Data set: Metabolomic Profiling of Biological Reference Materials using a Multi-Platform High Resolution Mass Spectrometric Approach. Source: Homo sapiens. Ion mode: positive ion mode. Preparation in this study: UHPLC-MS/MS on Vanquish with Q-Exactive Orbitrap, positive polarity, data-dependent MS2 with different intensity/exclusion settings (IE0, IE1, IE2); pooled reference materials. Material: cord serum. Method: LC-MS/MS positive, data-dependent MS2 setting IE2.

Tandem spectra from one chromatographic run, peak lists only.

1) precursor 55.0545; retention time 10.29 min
# major, above 30% of base peak
55.0545	53.0389
# moderate, 5-30%
53.0025
# minor, below 5%
51.0233

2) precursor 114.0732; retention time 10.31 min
# major, above 30% of base peak
91.0572	90.9476	72.9371
# moderate, 5-30%
108.9581	86.0712	73.0467
# minor, below 5%
72.0807	71.0290

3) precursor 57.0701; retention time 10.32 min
# major, above 30% of base peak
53.0025

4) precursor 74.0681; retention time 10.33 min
# major, above 30% of base peak
56.0578	56.0498
# moderate, 5-30%
74.0680	72.0277	71.0292	69.0269	68.5264	60.5200	59.5213	57.0336

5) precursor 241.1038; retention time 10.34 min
# major, above 30% of base peak
241.1044
# moderate, 5-30%
195.0992	58.0653
# minor, below 5%
87.0088

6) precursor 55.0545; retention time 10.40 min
# major, above 30% of base peak
55.0545	53.0389
# moderate, 5-30%
53.0025
# minor, below 5%
51.0233

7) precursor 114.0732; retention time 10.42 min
# major, above 30% of base peak
91.0573	90.9476	72.9371
# moderate, 5-30%
108.9581	86.0711	73.0468
# minor, below 5%
72.0807	71.0290

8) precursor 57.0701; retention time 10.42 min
# major, above 30% of base peak
53.0025

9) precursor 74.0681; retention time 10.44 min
# major, above 30% of base peak
56.0578	56.0497
# moderate, 5-30%
74.0681	71.0291	68.5264	60.8367	60.5199	60.0220	59.5212	57.0338

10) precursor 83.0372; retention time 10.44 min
# major, above 30% of base peak
80.0344	71.0291	55.0545
# moderate, 5-30%
81.0330	77.0082	72.0278	69.0272	60.0216
# minor, below 5%
59.0495	58.9981

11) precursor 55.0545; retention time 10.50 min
# major, above 30% of base peak
55.0545	53.0389
# moderate, 5-30%
53.0025
# minor, below 5%
51.0233

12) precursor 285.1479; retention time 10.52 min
# major, above 30% of base peak
267.1380	249.1272	239.1425	213.1273	199.1114
# moderate, 5-30%
223.1114	211.1115	207.0799	162.0910	157.0650
